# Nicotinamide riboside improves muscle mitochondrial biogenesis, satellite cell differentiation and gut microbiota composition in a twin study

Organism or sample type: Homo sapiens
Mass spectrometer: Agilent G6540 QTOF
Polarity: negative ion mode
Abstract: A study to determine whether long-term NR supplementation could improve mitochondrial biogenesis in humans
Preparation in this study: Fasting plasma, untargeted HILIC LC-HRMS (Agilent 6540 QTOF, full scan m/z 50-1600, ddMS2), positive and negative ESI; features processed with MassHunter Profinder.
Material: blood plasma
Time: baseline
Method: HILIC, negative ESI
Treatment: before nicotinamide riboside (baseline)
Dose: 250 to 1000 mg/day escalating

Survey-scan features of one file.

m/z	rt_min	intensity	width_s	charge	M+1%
396.992	1.54	1.2e3	4	-	-
528.995	1.54	1.0e3	17	-	-
402.992	1.54	9.1e2	4	-	-
487.002	1.54	8.4e2	7	-	-
302.988	1.54	8.1e2	4	-	-
340.996	1.54	8.1e2	6	-	-
777.003	1.54	7.8e2	42	-	-
636.995	1.54	7.7e2	7	-	-
683.004	1.54	7.6e2	18	-	-
334.995	1.55	1.0e3	13	-	-
763.007	1.55	1.0e3	23	-	-
354.990	1.55	1.0e3	8	-	-
590.998	1.55	9.0e2	22	-	-
250.992	1.55	8.3e2	4	-	-
611.007	1.55	7.9e2	10	-	-
709.003	1.55	7.8e2	18	-	-
456.996	1.56	1.1e3	3	-	-
252.991	1.56	1.1e3	9	-	-
556.999	1.56	9.8e2	7	-	-
497.001	1.56	8.8e2	6	-	-
291.005	1.56	8.7e2	24	-	-
415.002	1.57	8.6e2	4	-	-
582.998	1.57	8.3e2	19	-	-
668.998	1.57	7.7e2	7	-	-
530.997	1.58	1.1e3	13	-	-
298.996	1.58	8.1e2	29	-	-
372.993	1.59	1.1e3	5	-	-
564.995	1.59	9.9e2	18	-	-
629.006	1.59	7.8e2	4	-	-
552.999	1.60	1.1e3	29	-	-
498.995	1.60	9.4e2	7	-	-
597.001	1.60	8.8e2	9	-	-
601.001	1.60	7.8e2	7	-	-
336.992	1.61	1.1e3	9	-	-
426.991	1.61	1.1e3	27	-	-
562.994	1.61	9.8e2	17	-	-
364.990	1.61	9.2e2	8	-	-
396.996	1.61	8.8e2	7	-	-
789.005	1.61	8.7e2	32	-	-
624.999	1.61	8.6e2	20	-	-
704.999	1.61	8.6e2	11	-	-
847.002	1.61	8.4e2	48	-	-
370.996	1.61	8.3e2	4	-	-
504.992	1.61	8.0e2	4	-	-
641.002	1.61	7.9e2	16	-	-
595.001	1.61	7.7e2	11	-	-
404.995	1.62	1.1e3	7	-	-
338.992	1.62	1.1e3	9	-	-
805.000	1.62	8.8e2	4	-	-
639.000	1.62	8.4e2	12	-	-
1033.991	1.62	7.8e2	15	-	-
430.991	1.63	9.2e2	8	-	-
456.992	1.63	9.0e2	6	-	-
819.004	1.63	8.4e2	28	-	-
654.995	1.63	8.3e2	7	-	-
574.992	1.63	8.1e2	6	-	-
354.994	1.64	9.9e2	17	-	-
533.000	1.64	8.9e2	5	-	-
460.994	1.64	8.5e2	19	-	-
414.994	1.64	8.4e2	10	-	-
505.003	1.64	7.9e2	6	-	-
725.011	1.64	7.6e2	6	-	-
540.996	1.65	1.1e3	9	-	-
568.995	1.65	1.1e3	2	-	-
410.997	1.65	9.5e2	27	-	-
542.993	1.65	9.3e2	12	-	-
509.003	1.65	9.3e2	7	-	-
394.991	1.65	9.2e2	4	-	-
691.004	1.65	8.5e2	11	-	-
642.998	1.65	8.0e2	3	-	-
661.001	1.65	7.6e2	12	-	-
318.984	1.66	1.2e3	12	-	-
757.002	1.66	7.9e2	47	-	-
396.991	1.67	1.1e3	10	-	-
637.003	1.67	1.0e3	33	-	-
779.002	1.67	9.8e2	49	-	-
681.006	1.67	9.7e2	15	-	-
292.988	1.67	9.1e2	30	-	-
579.006	1.67	9.0e2	13	-	-
344.987	1.67	8.3e2	5	-	-
168.990	1.67	7.9e2	13	-	-
380.997	1.68	8.6e2	16	-	-
727.004	1.68	8.5e2	19	-	-
250.995	1.69	9.2e2	4	-	-
500.995	1.69	8.9e2	17	-	-
711.004	1.69	8.3e2	22	-	-
759.008	1.69	7.8e2	6	-	-
658.996	1.69	7.8e2	10	-	-
388.991	1.70	1.2e3	6	-	-
341.000	1.70	1.1e3	19	-	-
615.002	1.70	9.7e2	26	-	-
820.998	1.70	8.7e2	17	-	-
471.004	1.70	8.5e2	4	-	-
334.987	1.70	8.4e2	6	-	-
384.997	1.70	8.4e2	12	-	-
853.005	1.70	8.4e2	48	-	-
242.987	1.70	7.8e2	12	-	-
382.996	1.71	1.1e3	22	-	-
330.986	1.71	1.1e3	6	-	-
815.003	1.71	8.7e2	10	-	-
